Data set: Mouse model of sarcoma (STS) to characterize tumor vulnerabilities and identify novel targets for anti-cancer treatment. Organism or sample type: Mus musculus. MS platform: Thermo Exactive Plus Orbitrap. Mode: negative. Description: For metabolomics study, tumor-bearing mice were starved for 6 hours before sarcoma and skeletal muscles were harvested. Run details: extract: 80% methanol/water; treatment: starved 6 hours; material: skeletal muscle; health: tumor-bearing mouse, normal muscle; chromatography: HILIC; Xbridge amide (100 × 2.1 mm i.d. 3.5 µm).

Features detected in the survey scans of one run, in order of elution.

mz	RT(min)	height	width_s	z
145.119	10.74	1.1e4	17	-
145.051	10.74	1.0e4	43	-
167.987	10.74	8.0e3	28	-
173.180	10.74	7.9e3	15	-
145.105	10.76	7.7e4	17	-
173.111	10.76	3.1e4	16	-
179.063	10.76	8.3e3	19	-
271.073	10.78	2.3e4	16	-
391.180	10.78	1.9e4	13	-
196.090	10.78	1.4e4	19	-
165.020	10.78	8.2e3	99	-
173.098	10.81	3.5e4	11	-
231.063	10.81	1.9e4	19	-
253.077	10.81	8.6e3	17	-
145.062	10.83	2.5e4	19	-
301.051	10.83	2.0e4	29	-
229.062	10.83	1.9e4	19	-
141.012	10.83	1.2e4	66	-
188.010	10.83	1.1e4	48	-
317.025	10.83	8.1e3	28	-
235.079	10.85	2.5e4	26	-
270.003	10.85	1.4e4	95	-
201.016	10.85	1.2e4	25	-
130.062	11.27	1.1e4	76	-
141.022	11.38	9.4e3	62	-
325.185	12.17	1.0e4	77	-
